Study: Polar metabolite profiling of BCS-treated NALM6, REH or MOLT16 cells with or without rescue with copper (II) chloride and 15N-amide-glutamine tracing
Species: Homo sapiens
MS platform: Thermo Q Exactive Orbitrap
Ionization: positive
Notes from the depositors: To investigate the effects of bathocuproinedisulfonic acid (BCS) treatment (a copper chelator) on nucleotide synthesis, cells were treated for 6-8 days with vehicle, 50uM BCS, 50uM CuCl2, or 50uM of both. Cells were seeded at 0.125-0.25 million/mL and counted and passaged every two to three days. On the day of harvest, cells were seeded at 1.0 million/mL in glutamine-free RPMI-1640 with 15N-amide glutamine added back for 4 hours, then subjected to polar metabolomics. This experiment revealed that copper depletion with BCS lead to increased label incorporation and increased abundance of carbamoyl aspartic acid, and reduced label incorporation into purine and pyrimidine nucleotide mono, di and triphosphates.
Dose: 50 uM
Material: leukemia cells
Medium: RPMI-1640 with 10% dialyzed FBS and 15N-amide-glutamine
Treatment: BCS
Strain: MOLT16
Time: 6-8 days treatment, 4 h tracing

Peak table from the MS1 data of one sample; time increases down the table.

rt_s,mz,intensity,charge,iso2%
619,301.065,2.6e5,-,-
619,531.158,2.6e5,-,-
619,215.055,2.5e5,-,-
619,289.066,2.5e5,-,-
619,354.102,2.5e5,-,-
619,242.066,2.5e5,-,-
619,129.066,2.4e5,-,-
619,188.056,2.4e5,-,-
619,309.092,2.3e5,-,-
619,129.018,2.3e5,-,-
619,223.092,2.2e5,-,-
619,352.086,2.2e5,-,-
619,215.016,2.2e5,-,-
619,358.097,2.2e5,-,-
619,232.043,2.2e5,-,-
619,423.124,2.1e5,-,-
619,318.080,2.0e5,-,-
619,404.129,1.9e5,-,-
619,360.032,1.9e5,-,-
619,517.130,1.9e5,-,-
619,447.070,1.9e5,-,-
619,460.119,1.8e5,-,-
619,176.056,1.8e5,-,-
619,409.108,1.7e5,-,-
619,255.008,1.7e5,-,-
619,387.102,1.7e5,-,-
619,419.092,1.6e5,-,-
619,113.024,1.6e5,-,-
619,157.061,1.5e5,-,-
619,137.035,1.5e5,-,-
619,317.096,1.5e5,-,-
619,452.103,1.4e5,-,-
619,249.071,1.4e5,-,-
619,310.124,1.4e5,-,-
619,172.061,1.4e5,-,-
619,422.140,1.4e5,-,-
619,364.086,1.4e5,-,-
619,388.097,1.4e5,-,-
619,292.065,1.3e5,-,-
619,407.129,1.3e5,-,-
621,112.040,6.0e5,-,-
621,228.071,5.5e5,-,-
621,131.034,5.5e5,-,-
621,209.077,5.0e5,-,-
621,285.071,4.6e5,-,-
621,234.061,2.9e5,-,-
621,189.051,2.4e5,-,-
621,175.024,1.6e5,-,-
622,88.076,9.5e5,-,-
622,134.045,8.3e5,-,-
622,106.050,8.0e5,-,-
622,104.071,7.2e5,-,-
622,154.075,5.8e5,-,-
622,164.056,5.6e5,-,-
622,236.124,2.4e5,-,-
622,119.090,9.9e4,-,-
624,164.103,9.7e5,-,-
624,384.076,8.8e5,-,-
624,185.092,8.3e5,-,-
624,407.042,6.5e5,-,-
624,232.081,6.1e5,-,-
624,247.092,5.9e5,-,-
624,147.077,5.6e5,-,-
624,185.056,4.2e5,-,-
624,217.082,3.6e5,-,-
624,383.092,2.6e5,-,-
624,216.087,2.5e5,-,-
624,97.076,2.0e5,-,-
624,187.072,1.9e5,-,-
624,88.039,1.8e5,-,-
624,125.076,1.7e5,-,-
624,229.082,1.7e5,-,-
624,249.119,1.6e5,-,-
624,230.113,1.6e5,-,-
624,124.095,1.2e5,-,-
624,90.091,1.2e5,-,-
624,75.055,1.0e5,-,-
625,117.066,1.3e5,-,-
627,213.048,8.0e5,-,-
627,307.076,7.1e5,-,-
627,168.029,6.6e5,-,-
627,283.045,4.3e5,-,-
627,164.009,4.3e5,-,-
627,273.071,4.2e5,-,-
627,350.118,4.1e5,-,-
627,415.118,3.4e5,-,-
627,158.045,3.3e5,-,-
627,330.092,3.0e5,-,-
627,363.053,2.9e5,-,-
627,141.019,2.9e5,-,-
627,349.053,2.8e5,-,-
627,247.056,2.6e5,-,-
627,186.040,2.4e5,-,-
627,140.034,2.2e5,-,-
627,509.102,2.0e5,-,-
627,463.096,2.0e5,-,-
627,220.004,1.6e5,-,-
627,169.013,1.4e5,-,-
627,128.107,8.8e4,-,-
630,103.087,5.2e5,-,-
631,284.069,9.4e5,-,-
631,124.082,5.1e5,-,-
631,323.059,1.6e5,-,-
631,444.078,1.4e5,-,-
631,124.051,1.2e5,-,-
631,115.050,1.1e5,-,-
631,333.064,1.1e5,-,-
631,124.040,1.0e5,-,-
631,84.056,9.8e4,-,-
632,226.056,6.7e5,-,-
632,89.071,2.5e5,-,-
632,205.054,2.2e5,-,-
632,288.070,2.0e5,-,-
632,218.077,1.6e5,-,-
632,150.103,1.0e5,-,-
632,152.118,1.0e5,-,-
632,421.334,9.4e4,-,-
632,252.992,9.0e4,-,-
632,114.055,8.7e4,-,-
634,85.040,6.8e5,-,-
634,244.045,6.2e5,-,-
634,153.077,5.9e5,-,-
634,149.082,5.4e5,-,-
634,139.074,5.2e5,-,-
634,264.071,4.5e5,-,-
634,123.079,3.6e5,-,-
634,201.051,3.4e5,-,-
634,246.985,3.1e5,-,-
634,97.064,2.8e5,-,-
634,98.048,2.6e5,-,-
634,111.067,2.4e5,-,-
634,560.135,2.0e5,-,-
634,439.019,1.6e5,-,-
634,98.074,1.5e5,-,-
634,165.077,1.4e5,-,-
634,200.056,1.2e5,-,-
634,245.113,1.2e5,-,-
634,141.085,1.2e5,-,-
634,167.129,1.1e5,-,-
634,355.097,1.1e5,-,-
634,152.034,1.0e5,-,-
634,363.066,9.3e4,-,-
634,120.045,9.2e4,-,-
634,181.061,8.3e4,-,-
635,81.045,1.0e6,-,-
635,87.092,1.0e6,-,-
635,332.060,9.5e5,-,-
635,390.063,9.3e5,1,-
635,368.081,7.7e5,-,-
635,371.128,7.1e5,-,-
635,128.118,5.6e5,-,-
635,333.105,2.8e5,-,-
635,335.072,2.8e5,-,-
635,130.098,2.6e5,-,-
635,475.095,2.0e5,-,-
635,209.003,2.0e5,-,-
635,119.082,1.9e5,-,-
635,171.040,1.7e5,-,-
635,243.026,1.6e5,-,-
635,248.087,1.5e5,-,-
635,335.096,1.2e5,-,-
635,309.064,1.2e5,-,-
635,128.082,1.2e5,-,-
635,406.037,1.1e5,-,-
635,317.060,1.1e5,-,-
635,115.087,1.1e5,-,-
635,461.015,1.0e5,-,-
637,72.068,2.7e5,-,-
637,99.068,2.3e5,-,-
637,461.358,1.3e5,-,-
637,144.077,9.9e4,-,-
637,155.129,9.9e4,-,-
637,140.118,9.0e4,-,-
638,283.018,1.2e5,-,-
640,124.083,5.9e5,-,-
640,117.066,1.2e5,-,-
644,280.065,4.2e5,-,-
644,295.076,2.5e5,-,-
644,626.117,2.1e5,-,-
644,390.102,2.0e5,-,-
644,246.060,1.6e5,-,-
644,345.055,1.4e5,-,-
644,353.107,1.3e5,-,-
644,262.055,1.1e5,-,-
646,507.103,1.3e5,-,-
649,258.109,9.4e5,-,-
649,319.076,8.7e5,1,-
649,231.097,8.6e5,-,-
649,164.103,8.0e5,-,-
649,95.061,7.3e5,-,-
649,249.108,7.3e5,-,-
649,203.067,6.5e5,-,-
649,132.066,4.8e5,-,-
649,320.108,4.6e5,-,-
649,274.103,4.0e5,-,-
649,233.077,3.6e5,-,-
649,247.092,2.8e5,-,-
649,185.056,2.8e5,-,-
649,295.112,2.7e5,-,-
649,292.113,2.5e5,-,-
